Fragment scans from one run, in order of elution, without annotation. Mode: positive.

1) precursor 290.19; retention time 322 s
113.048; 63
127.020; 142
169.167; 128
171.160; 90
185.119; 79
213.200; 111
216.201; 71
221.166; 471
227.184; 182
233.179; 50
245.089; 54
255.096; 187
272.288; 326
273.246; 1000

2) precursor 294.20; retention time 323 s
209.147; 41
210.169; 62
221.092; 805
234.273; 37
276.307; 306
277.129; 1000

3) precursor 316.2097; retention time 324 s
102.113; 1000
176.179; 75
213.131; 70
216.107; 673
253.166; 235
255.200; 59
260.182; 65
270.319; 52
271.158; 287
280.268; 62
281.200; 178
284.227; 74
298.198; 172
299.190; 564

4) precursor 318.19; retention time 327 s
97.092; 194
113.067; 276
123.097; 140
127.095; 126
137.052; 155
157.034; 172
169.157; 97
171.062; 135
227.144; 100
255.112; 690
273.196; 260
283.159; 316
300.273; 325
301.154; 1000

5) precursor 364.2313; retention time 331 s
113.120; 300
115.141; 84
123.109; 113
140.148; 83
280.263; 77
290.271; 211
301.015; 133
304.161; 88
306.280; 70
307.210; 122
308.255; 103
319.260; 107
346.214; 1000
347.280; 142

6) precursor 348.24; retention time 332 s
97.092; 186
113.082; 644
123.112; 386
127.067; 412
139.015; 190
167.153; 246
169.152; 209
185.219; 445
235.099; 360
267.269; 175
285.102; 992
303.250; 211
330.276; 1000
331.284; 228

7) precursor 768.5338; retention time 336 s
352.152; 79
375.377; 57
376.240; 288
377.327; 54
391.102; 98
392.229; 679
393.282; 1000
597.528; 51
627.643; 125
733.342; 84
738.510; 48
739.524; 68
750.510; 242
751.596; 387

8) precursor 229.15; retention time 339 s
96.114; 883
155.089; 51
156.095; 528
169.134; 1000
187.217; 34
193.205; 72
201.164; 34
211.112; 228
212.212; 66

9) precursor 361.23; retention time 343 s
91.053; 501
92.057; 292
127.047; 59
149.059; 120
204.837; 58
301.699; 63
305.132; 67
356.025; 73
361.225; 1000

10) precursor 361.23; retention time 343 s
127.061; 118
139.982; 132
155.049; 120
251.217; 115
252.047; 145
253.158; 144
291.160; 163
303.273; 161
315.303; 134
316.275; 131
325.331; 174
329.178; 156
343.217; 1000
344.288; 565

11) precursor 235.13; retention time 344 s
113.093; 810
123.082; 63
149.128; 52
165.107; 38
167.084; 354
175.151; 89
177.110; 77
179.180; 102
189.156; 146
191.132; 42
193.116; 95
207.169; 63
217.129; 1000

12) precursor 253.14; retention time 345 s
113.088; 50
123.150; 92
165.131; 34
175.105; 53
177.078; 33
179.122; 33
183.088; 159
193.114; 77
195.115; 160
207.143; 65
211.236; 39
217.120; 113
221.083; 69
235.116; 1000

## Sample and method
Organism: Homo sapiens
Instrument: LTQ Orbitrap Velos
Study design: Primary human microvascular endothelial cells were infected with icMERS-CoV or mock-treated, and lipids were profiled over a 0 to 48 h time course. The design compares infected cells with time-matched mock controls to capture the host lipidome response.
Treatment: icMERS-CoV infection
Material: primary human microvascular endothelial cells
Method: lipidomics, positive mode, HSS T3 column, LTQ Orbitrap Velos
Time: 0 h
Extract: MPLEx chloroform phase (lipids)
Data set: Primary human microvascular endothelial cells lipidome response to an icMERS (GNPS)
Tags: omics, lipidomics, MERS-CoV
Accession: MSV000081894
